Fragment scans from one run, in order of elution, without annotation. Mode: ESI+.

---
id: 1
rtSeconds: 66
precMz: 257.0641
mz_values: [156.122, 179.107, 181.083, 196.104, 201.096, 213.060, 218.003, 219.204, 230.991, 232.109, 247.006, 255.088, 255.135, 257.062]
intensity_values: [14.11, 12.63, 20.63, 12.42, 12.21, 13.68, 13.05, 12.42, 12.00, 11.79, 11.58, 11.58, 18.53, 100.00]

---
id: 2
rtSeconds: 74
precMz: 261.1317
mz_values: [127.083, 146.994, 158.055, 165.026, 193.044, 209.156, 213.086, 218.062, 220.919, 224.978, 225.136, 227.166, 243.078, 261.130]
intensity_values: [12.12, 10.82, 11.47, 13.85, 14.07, 12.12, 12.77, 15.80, 10.17, 11.69, 13.21, 14.50, 12.12, 100.00]

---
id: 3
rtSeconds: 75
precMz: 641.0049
mz_values: [167.999, 227.073, 274.126, 286.127, 334.986, 405.068, 456.440, 493.053, 493.920, 511.000, 542.171, 618.983, 633.009, 641.000]
intensity_values: [25.66, 34.03, 26.71, 31.42, 26.71, 32.98, 26.17, 26.71, 25.12, 25.66, 30.37, 25.66, 32.47, 100.00]

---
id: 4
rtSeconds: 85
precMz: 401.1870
mz_values: [115.958, 127.083, 133.064, 155.082, 202.988, 222.977, 247.111, 248.115, 304.132, 321.223, 333.952, 379.009, 389.715, 401.182]
intensity_values: [12.19, 14.03, 14.23, 26.22, 14.23, 13.42, 40.84, 33.54, 23.38, 12.40, 13.42, 12.19, 26.64, 100.00]

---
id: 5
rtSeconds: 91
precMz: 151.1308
mz_values: [107.050, 112.005, 119.015, 120.023, 120.083, 121.087, 122.085, 131.010, 132.003, 133.997, 134.097, 135.104, 136.105, 151.133]
intensity_values: [7.00, 7.94, 7.53, 9.28, 8.61, 7.80, 7.80, 8.61, 7.40, 7.40, 20.72, 100.00, 27.72, 45.47]

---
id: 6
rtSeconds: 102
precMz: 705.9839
mz_values: [301.856, 311.946, 361.892, 427.936, 476.947, 582.010, 602.022, 611.701, 622.030, 644.003, 665.958, 667.999, 684.008, 705.973]
intensity_values: [12.89, 12.89, 12.89, 15.55, 14.00, 14.89, 19.78, 14.44, 13.78, 100.00, 13.11, 13.33, 18.01, 49.34]

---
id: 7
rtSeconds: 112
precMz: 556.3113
mz_values: [127.086, 128.101, 155.078, 227.103, 244.129, 246.133, 252.108, 263.122, 301.148, 302.153, 397.971, 400.217, 401.223, 556.307]
intensity_values: [16.33, 14.77, 22.60, 22.81, 71.14, 13.43, 14.77, 14.10, 45.41, 14.10, 16.33, 24.61, 21.03, 100.00]

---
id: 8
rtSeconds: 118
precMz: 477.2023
mz_values: [102.053, 222.923, 226.078, 235.070, 281.082, 283.104, 284.108, 299.083, 317.099, 318.106, 340.123, 419.489, 442.730, 461.229]
intensity_values: [10.78, 11.13, 14.26, 10.96, 18.79, 100.00, 14.95, 15.82, 13.75, 11.83, 10.96, 12.35, 11.83, 16.17]

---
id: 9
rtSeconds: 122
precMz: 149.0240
mz_values: [92.026, 108.077, 110.983, 116.019, 120.080, 122.059, 124.013, 128.952, 130.971, 132.003, 134.098, 135.103, 136.107, 138.099]
intensity_values: [15.23, 12.62, 9.28, 9.76, 14.76, 13.57, 9.52, 11.43, 11.19, 15.00, 34.52, 100.00, 33.81, 18.33]

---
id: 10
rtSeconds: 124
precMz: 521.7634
mz_values: [141.064, 153.060, 155.080, 188.064, 204.138, 228.096, 261.122, 262.126, 285.131, 307.118, 310.121, 391.434, 498.566, 521.758]
intensity_values: [20.04, 12.84, 19.85, 12.65, 12.45, 24.32, 100.00, 34.25, 12.84, 12.45, 13.62, 15.76, 12.84, 23.35]

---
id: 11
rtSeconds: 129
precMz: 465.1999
mz_values: [136.077, 143.082, 170.101, 171.076, 205.087, 215.136, 244.124, 318.127, 319.132, 333.149, 351.129, 402.193, 410.199, 465.199]
intensity_values: [15.89, 13.78, 15.65, 24.77, 15.19, 18.69, 15.19, 18.92, 15.19, 14.01, 14.95, 14.26, 14.72, 100.00]

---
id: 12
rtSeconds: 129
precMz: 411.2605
mz_values: [199.143, 200.143, 201.892, 213.122, 214.126, 236.094, 244.124, 305.095, 338.111, 342.086, 384.086, 398.180, 404.183, 408.176]
intensity_values: [16.28, 9.94, 9.80, 100.00, 13.83, 9.37, 11.67, 9.66, 9.08, 15.42, 11.10, 9.22, 9.66, 11.24]

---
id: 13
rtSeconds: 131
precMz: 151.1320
mz_values: [104.004, 110.006, 115.050, 116.994, 118.922, 120.078, 122.099, 124.070, 132.002, 134.095, 134.925, 135.103, 136.112, 151.134]
intensity_values: [11.14, 11.14, 13.98, 14.85, 12.88, 10.92, 9.83, 10.92, 12.88, 49.58, 10.92, 100.00, 10.48, 18.78]

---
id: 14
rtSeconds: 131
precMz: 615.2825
mz_values: [102.052, 129.100, 153.102, 181.096, 195.113, 222.120, 223.123, 240.136, 247.109, 248.113, 286.135, 351.164, 449.933, 615.278]
intensity_values: [4.91, 17.27, 7.19, 5.71, 5.11, 12.23, 6.32, 9.14, 63.38, 10.22, 11.22, 12.57, 6.25, 100.00]

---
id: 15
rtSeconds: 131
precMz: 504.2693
mz_values: [155.081, 171.074, 188.072, 206.091, 224.104, 242.114, 249.070, 301.131, 370.202, 388.714, 452.689, 455.748, 461.219, 504.267]
intensity_values: [9.08, 10.47, 9.22, 9.22, 15.64, 20.25, 9.64, 10.06, 10.19, 8.94, 10.19, 9.92, 10.47, 100.00]

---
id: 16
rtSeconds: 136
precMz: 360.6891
mz_values: [110.070, 116.071, 117.072, 129.101, 139.045, 163.104, 176.115, 207.146, 208.156, 209.097, 219.048, 226.111, 303.156, 360.685]
intensity_values: [23.00, 32.64, 12.22, 13.45, 7.09, 6.98, 6.57, 10.78, 8.11, 7.18, 6.77, 9.45, 16.64, 100.00]

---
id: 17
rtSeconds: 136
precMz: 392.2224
mz_values: [101.072, 129.066, 147.110, 155.080, 200.099, 201.106, 226.148, 244.167, 301.188, 328.191, 328.693, 363.711, 383.216, 392.225]
intensity_values: [31.30, 67.48, 26.42, 34.35, 42.29, 23.38, 33.94, 53.86, 30.69, 100.00, 32.52, 23.38, 22.77, 42.68]

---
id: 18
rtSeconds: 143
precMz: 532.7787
mz_values: [127.086, 128.083, 155.079, 175.119, 215.116, 242.113, 272.173, 381.975, 437.133, 467.506, 495.244, 496.243, 530.225, 532.778]
intensity_values: [10.45, 10.91, 19.21, 8.02, 8.21, 11.57, 8.86, 7.09, 7.46, 7.84, 9.89, 7.46, 7.65, 100.00]

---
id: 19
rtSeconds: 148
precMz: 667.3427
mz_values: [178.099, 179.077, 242.119, 270.145, 297.124, 377.905, 493.252, 525.183, 532.442, 550.273, 578.516, 622.024, 623.011, 667.341]
intensity_values: [16.47, 18.10, 29.00, 39.21, 16.00, 16.94, 16.24, 16.24, 16.71, 28.08, 16.00, 28.08, 21.35, 100.00]

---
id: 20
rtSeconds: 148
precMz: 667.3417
mz_values: [127.090, 155.081, 173.091, 270.142, 375.060, 393.125, 414.203, 432.179, 477.995, 507.744, 521.137, 616.717, 622.029, 667.338]
intensity_values: [14.87, 30.81, 26.93, 47.63, 14.44, 15.09, 13.79, 13.57, 20.91, 15.52, 14.87, 14.44, 56.05, 100.00]

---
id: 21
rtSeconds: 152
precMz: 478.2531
mz_values: [147.076, 171.076, 187.108, 197.103, 214.132, 384.198, 405.211, 405.716, 433.728, 434.229, 459.218, 469.240, 469.746, 478.248]
intensity_values: [86.47, 42.36, 24.61, 37.60, 31.47, 35.16, 50.24, 25.32, 56.05, 25.49, 27.76, 51.51, 24.61, 100.00]

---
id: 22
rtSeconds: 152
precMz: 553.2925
mz_values: [127.085, 129.104, 222.122, 265.130, 285.154, 295.135, 329.184, 382.702, 396.188, 466.236, 475.235, 475.745, 510.893, 553.286]
intensity_values: [17.14, 12.48, 15.94, 17.44, 18.65, 16.99, 20.30, 16.39, 11.73, 12.93, 15.64, 32.64, 15.34, 100.00]

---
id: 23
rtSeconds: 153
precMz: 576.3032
mz_values: [139.052, 156.107, 171.075, 217.122, 259.137, 267.150, 311.131, 314.170, 405.713, 469.315, 545.768, 573.231, 574.222, 576.295]
intensity_values: [18.79, 20.90, 19.58, 53.42, 20.10, 19.04, 20.37, 21.96, 25.66, 19.31, 19.04, 26.71, 34.91, 100.00]

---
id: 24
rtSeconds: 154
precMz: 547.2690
mz_values: [127.086, 155.081, 226.118, 284.120, 301.148, 339.165, 396.185, 471.218, 472.229, 495.254, 496.257, 538.757, 542.253, 547.268]
intensity_values: [24.35, 36.84, 25.34, 33.28, 39.99, 23.36, 39.99, 71.88, 32.86, 100.00, 58.79, 29.71, 32.08, 50.88]

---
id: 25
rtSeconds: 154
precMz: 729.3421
mz_values: [159.075, 171.077, 171.108, 199.107, 238.117, 258.145, 369.174, 373.202, 386.207, 470.972, 543.272, 544.289, 587.135, 729.337]
intensity_values: [13.96, 17.24, 13.24, 19.65, 10.40, 13.54, 15.10, 19.95, 10.83, 10.11, 25.37, 21.51, 10.68, 100.00]

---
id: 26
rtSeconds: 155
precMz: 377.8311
mz_values: [127.087, 144.079, 148.062, 159.078, 186.085, 233.124, 241.087, 250.106, 279.042, 284.091, 290.083, 317.127, 359.154, 372.132]
intensity_values: [100.00, 47.41, 46.09, 56.49, 44.80, 72.07, 46.09, 46.75, 46.75, 46.75, 45.46, 49.34, 70.12, 45.46]

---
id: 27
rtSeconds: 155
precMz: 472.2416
mz_values: [127.087, 128.090, 143.116, 148.062, 155.081, 171.111, 189.087, 205.081, 268.163, 302.134, 303.137, 304.140, 454.224, 472.238]
intensity_values: [2.56, 2.66, 4.13, 5.38, 5.04, 3.79, 3.79, 4.78, 2.98, 100.00, 19.14, 3.86, 3.71, 11.93]

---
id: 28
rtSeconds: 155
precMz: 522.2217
mz_values: [120.081, 121.082, 143.080, 148.060, 171.074, 177.101, 189.090, 205.080, 318.129, 319.134, 320.129, 321.131, 513.765, 522.216]
intensity_values: [8.21, 4.02, 15.76, 4.46, 5.56, 8.92, 5.39, 13.16, 100.00, 17.70, 9.14, 3.97, 4.68, 12.18]

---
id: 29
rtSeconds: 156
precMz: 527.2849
mz_values: [143.082, 153.108, 171.075, 187.106, 203.104, 217.126, 242.114, 244.127, 248.105, 320.135, 357.175, 358.179, 359.179, 527.283]
intensity_values: [21.29, 13.27, 15.88, 65.77, 35.96, 13.44, 15.88, 23.39, 15.01, 17.46, 100.00, 15.01, 20.59, 26.34]

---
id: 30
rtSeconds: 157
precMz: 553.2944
mz_values: [127.086, 129.102, 157.097, 168.075, 175.119, 285.156, 312.169, 334.179, 342.175, 382.706, 383.208, 475.242, 475.746, 553.289]
intensity_values: [8.52, 18.71, 7.79, 9.50, 8.09, 10.20, 7.09, 10.44, 10.20, 23.61, 11.05, 19.69, 16.52, 100.00]

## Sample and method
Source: Streptococcus sobrinus
Mass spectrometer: maXis
Material: biofilm extract
Project: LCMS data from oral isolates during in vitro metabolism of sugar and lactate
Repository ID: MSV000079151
